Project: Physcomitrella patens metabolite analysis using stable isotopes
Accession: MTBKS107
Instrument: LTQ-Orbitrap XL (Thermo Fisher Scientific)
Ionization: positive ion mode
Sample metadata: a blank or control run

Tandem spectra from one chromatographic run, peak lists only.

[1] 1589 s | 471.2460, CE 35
429.988/100, 218.030/58, 447.106/14, 447.876/9, 176.985/8, 384.120/6, 219.936/4, 415.289/4
445.901/4, 233.980/3, 424.969/3, 456.091/3, 247.982/2, 195.042/2, 229.022/2, 206.176/1
233.231/1, 313.807/1

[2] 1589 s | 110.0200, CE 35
104.910/100, 108.079/42, 69.022/39

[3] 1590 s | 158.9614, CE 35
97.021/100, 117.043/19, 115.044/18, 118.053/8, 129.019/7, 107.087/5, 101.045/3, 138.033/1

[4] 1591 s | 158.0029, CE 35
117.049/100, 107.042/25, 113.992/1

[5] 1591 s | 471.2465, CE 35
429.917/100, 217.930/59, 447.710/19, 177.063/12, 446.926/9, 384.009/6, 446.030/6, 219.925/4
415.353/3, 194.910/2, 424.903/2, 229.036/2, 234.030/2, 452.844/2, 411.994/1, 275.767/1
456.052/1, 270.231/1

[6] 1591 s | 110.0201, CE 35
89.735/100, 98.436/18

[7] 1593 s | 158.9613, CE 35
97.040/100, 117.058/26, 115.007/18, 118.115/8, 129.081/7, 107.046/6, 101.111/3, 138.022/1

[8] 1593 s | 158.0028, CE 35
117.053/100, 107.045/27, 114.049/1

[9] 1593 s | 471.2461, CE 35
430.123/100, 218.089/72, 429.480/25, 177.050/12, 446.544/8, 384.360/5, 415.296/4, 194.963/4
445.750/4, 424.857/4, 233.975/3, 219.906/3, 411.995/3, 229.097/2, 270.031/2, 299.231/2
444.709/2, 257.939/2

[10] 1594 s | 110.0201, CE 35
89.688/100, 98.480/20, 87.737/1

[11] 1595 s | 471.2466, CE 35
429.939/100, 217.968/59, 447.520/23, 177.039/11, 384.108/5, 446.733/4, 446.107/3, 195.046/3
219.809/3, 233.804/3, 229.204/2, 425.166/2, 415.195/2, 455.893/2, 445.190/2, 261.272/2
424.517/1, 248.062/1

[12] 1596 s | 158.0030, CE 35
117.083/100, 107.058/28, 114.203/1

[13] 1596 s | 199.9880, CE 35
158.958/100, 177.107/2, 181.179/1

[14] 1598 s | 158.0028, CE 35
116.997/100, 107.049/27, 114.064/1

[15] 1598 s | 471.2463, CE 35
429.951/100, 218.042/62, 447.402/15, 177.048/13, 446.769/8, 448.002/8, 384.186/5, 195.009/3
233.953/3, 220.005/3, 424.854/3, 415.282/2, 453.036/2, 261.284/2, 243.244/2, 229.067/2
275.767/2, 303.992/1

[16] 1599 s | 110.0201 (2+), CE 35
89.587/100, 98.399/22

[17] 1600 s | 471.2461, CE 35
429.949/100, 218.058/61, 447.105/16, 447.900/12, 177.009/10, 384.146/6, 195.032/4, 220.005/3
425.156/3, 228.995/2, 233.918/2, 300.011/2, 455.898/2, 299.217/2, 424.332/2, 446.267/2
444.689/1, 415.248/1

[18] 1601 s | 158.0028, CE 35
117.023/100, 107.044/28, 114.148/1

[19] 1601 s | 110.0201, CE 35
108.115/100, 105.099/34, 67.923/14

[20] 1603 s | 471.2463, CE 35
429.936/100, 217.915/56, 447.077/16, 177.025/11, 447.898/8, 384.109/6, 445.991/3, 233.804/3
415.300/3, 195.028/2, 243.141/2, 411.685/2, 220.152/2, 425.286/1, 229.143/1, 453.208/1
247.307/1, 289.680/1

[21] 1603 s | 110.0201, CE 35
89.715/100, 98.439/19, 87.692/1

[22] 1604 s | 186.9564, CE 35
145.961/100, 115.041/29, 125.102/23, 143.050/20, 97.058/17, 129.059/8, 163.898/8, 146.959/5
142.157/5, 126.091/2, 136.001/2, 185.131/2, 144.038/1, 169.178/1, 138.123/1, 141.053/1
116.135/1

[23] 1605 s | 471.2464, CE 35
430.112/100, 217.921/65, 447.464/21, 429.417/17, 177.068/10, 446.712/7, 384.104/6, 445.851/3
415.316/3, 220.036/3, 194.997/3, 234.031/2, 425.092/2, 456.000/2, 242.078/1, 289.036/1
286.135/1, 243.147/1

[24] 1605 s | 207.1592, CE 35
151.090/100, 133.123/54, 145.121/32, 189.176/2, 107.134/1, 191.149/1, 166.155/1, 163.190/1

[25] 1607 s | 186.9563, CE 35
145.985/100, 115.020/28, 125.036/24, 143.025/19, 97.054/17, 128.976/8, 163.981/8, 142.165/4
147.026/4, 136.038/2, 144.089/2, 169.173/1, 126.083/1, 138.128/1, 115.979/1

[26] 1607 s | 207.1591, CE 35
151.106/100, 133.165/55, 189.071/2, 107.108/1, 119.132/1, 163.143/1

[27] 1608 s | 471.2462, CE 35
429.937/100, 217.968/64, 447.784/13, 177.060/12, 447.139/8, 446.425/8, 384.068/6, 194.958/4
220.015/3, 233.820/3, 424.920/3, 229.077/3, 261.750/3, 455.825/2, 247.893/2, 243.144/2
415.241/2, 241.946/1

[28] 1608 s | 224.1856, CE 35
207.106/100, 183.008/19, 208.046/11, 200.804/1, 165.117/1, 210.080/1

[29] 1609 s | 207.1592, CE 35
151.095/100, 133.173/57, 145.105/33, 189.083/2, 163.155/1, 119.131/1

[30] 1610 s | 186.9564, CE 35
145.958/100, 115.044/30, 124.994/26, 142.937/24, 97.043/16, 129.046/9, 163.896/8, 135.985/2
138.097/1

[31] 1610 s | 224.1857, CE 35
207.084/100, 183.011/19, 208.086/8, 200.947/1

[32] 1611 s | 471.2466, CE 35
429.950/100, 217.997/66, 176.999/12, 446.777/8, 445.952/7, 384.185/6, 247.727/3, 219.825/3
415.310/3, 233.875/3, 194.897/2, 425.169/2, 243.012/2, 300.038/2, 229.091/1, 453.199/1
412.057/1, 444.790/1

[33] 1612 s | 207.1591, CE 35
151.107/100, 133.122/53, 145.099/34, 193.899/2, 189.024/2, 107.128/1, 167.137/1, 152.154/1
163.188/1

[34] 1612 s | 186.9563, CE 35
145.995/100, 115.066/30, 125.027/24, 142.968/23, 97.085/18, 129.047/9, 163.978/8, 136.060/1
138.086/1

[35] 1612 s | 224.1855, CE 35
207.064/100, 182.963/18, 208.212/9, 200.969/2, 205.786/1, 144.109/1

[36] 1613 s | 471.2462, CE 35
429.946/100, 217.998/55, 447.666/19, 446.724/11, 176.982/10, 384.253/4, 219.997/3, 195.038/3
228.985/3, 424.995/2, 456.074/2, 242.971/2, 444.965/2, 445.817/1, 230.046/1, 206.050/1
415.158/1, 234.212/1

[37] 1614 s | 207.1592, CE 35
151.150/100, 133.109/55, 145.102/33, 185.214/4, 101.020/2, 107.129/2, 189.096/2, 163.080/1
152.105/1, 194.007/1

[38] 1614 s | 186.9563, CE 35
145.972/100, 115.005/29, 125.019/24, 142.932/22, 97.057/17, 128.986/9, 163.963/8, 136.028/2
138.141/1

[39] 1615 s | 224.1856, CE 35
207.098/100, 182.919/20, 208.107/9, 200.934/1

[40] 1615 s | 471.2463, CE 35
429.994/100, 218.017/58, 447.740/21, 176.955/10, 384.081/7, 446.988/6, 446.299/6, 425.007/4
194.952/4, 219.875/3, 445.250/3, 415.394/2, 234.106/2, 229.136/2, 243.088/1, 412.153/1
286.128/1, 299.068/1

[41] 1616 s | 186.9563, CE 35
145.948/100, 115.032/28, 125.010/23, 143.006/19, 97.031/18, 128.972/9, 163.964/8, 147.078/4
169.201/2, 144.009/2, 136.093/2, 116.153/1, 138.142/1, 126.133/1

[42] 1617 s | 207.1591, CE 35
151.100/100, 145.161/32, 189.238/2, 191.066/1, 119.137/1

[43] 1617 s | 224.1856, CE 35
207.111/100, 182.935/25, 208.076/12, 201.022/2, 210.096/1

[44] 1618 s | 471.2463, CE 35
430.013/100, 217.927/67, 446.914/17, 447.715/16, 429.394/11, 176.964/10, 384.134/8, 247.723/3
425.262/3, 415.297/3, 233.990/2, 220.098/2, 261.859/2, 195.001/2, 229.048/2, 258.056/2
411.973/2, 455.993/2

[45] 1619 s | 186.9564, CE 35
145.928/100, 114.985/30, 143.015/23, 125.030/23, 97.013/18, 129.003/9, 163.971/8, 147.076/4
144.017/2, 126.080/2, 169.161/2, 136.047/2, 138.128/2, 116.124/1, 141.081/1, 167.992/1
156.033/1

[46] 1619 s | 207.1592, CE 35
151.151/100, 133.128/50, 145.147/33, 189.161/3, 101.109/3, 185.961/3, 119.085/1, 191.067/1
163.214/1

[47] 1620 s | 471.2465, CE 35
429.977/100, 217.985/59, 447.140/12, 447.765/12, 177.047/8, 446.509/6, 384.024/5, 219.970/3
425.083/2, 261.726/2, 242.993/2, 195.004/2, 331.000/1, 415.458/1, 229.041/1

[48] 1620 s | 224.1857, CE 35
207.110/100, 183.010/42, 208.034/21, 200.933/3, 210.154/2, 144.177/2, 215.115/1

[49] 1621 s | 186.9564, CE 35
145.976/100, 115.015/29, 124.982/25, 143.033/20, 97.090/19, 163.877/9, 129.007/8, 147.001/5
142.045/4, 169.136/3, 126.143/2, 116.069/2, 136.061/2, 144.026/1, 138.131/1, 165.116/1
141.033/1

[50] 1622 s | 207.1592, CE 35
151.108/100, 133.105/52, 145.172/31, 189.155/3, 101.101/2, 191.027/1, 186.056/1

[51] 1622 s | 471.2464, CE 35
429.922/100, 217.931/66, 447.220/20, 176.973/12, 447.933/10, 384.013/7, 446.395/6, 194.847/3
425.001/3, 415.148/3, 220.010/3, 453.035/2, 234.054/2, 229.055/2, 445.315/2, 243.057/1
289.323/1

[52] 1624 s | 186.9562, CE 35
145.980/100, 115.008/29, 125.019/25, 143.020/20, 97.078/19, 163.891/9, 129.046/9, 142.140/5
176.150/5, 147.039/5, 169.206/2, 144.008/2, 136.040/1, 126.095/1, 176.815/1, 138.146/1
141.008/1, 116.096/1

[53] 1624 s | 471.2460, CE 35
430.005/100, 217.916/69, 447.777/16, 429.383/14, 446.799/13, 177.050/12, 384.052/8, 194.976/4
228.861/4, 233.963/4, 415.282/3, 424.803/3, 219.997/3, 261.289/2, 247.892/2, 455.819/2
275.183/2, 299.893/2

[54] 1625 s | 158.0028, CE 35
117.036/100, 107.021/24, 114.049/1

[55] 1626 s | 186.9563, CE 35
145.986/100, 115.047/28, 125.017/24, 143.017/20, 97.080/17, 129.031/8, 163.973/8, 147.035/4
142.172/4, 169.068/2, 136.020/2, 144.045/1, 138.149/1, 141.049/1, 116.157/1, 126.134/1

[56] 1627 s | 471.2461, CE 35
430.138/100, 217.971/65, 447.448/30, 429.486/19, 177.010/12, 446.256/7, 384.200/6, 229.031/4
233.815/4, 194.978/4, 219.958/3, 445.158/3, 425.208/3, 261.719/3, 415.395/3, 243.269/2
313.257/1, 456.097/1

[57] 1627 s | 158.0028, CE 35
117.029/100, 107.069/26

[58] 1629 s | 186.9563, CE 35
145.998/100, 115.015/27, 125.010/24, 143.057/19, 97.086/18, 129.003/10, 163.883/9, 142.176/4
146.988/4, 185.231/2, 169.099/2, 136.060/2, 144.061/2, 116.125/1, 126.051/1, 138.089/1
98.131/1

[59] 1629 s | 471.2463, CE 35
430.019/100, 217.973/58, 177.071/10, 384.134/5, 446.809/5, 445.992/4, 194.989/3, 247.732/3
234.010/2, 261.890/2, 415.359/2, 455.981/2, 229.118/2, 220.066/2, 444.910/2, 424.971/2
289.327/2

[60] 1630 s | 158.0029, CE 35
117.027/100, 107.157/25, 114.100/1
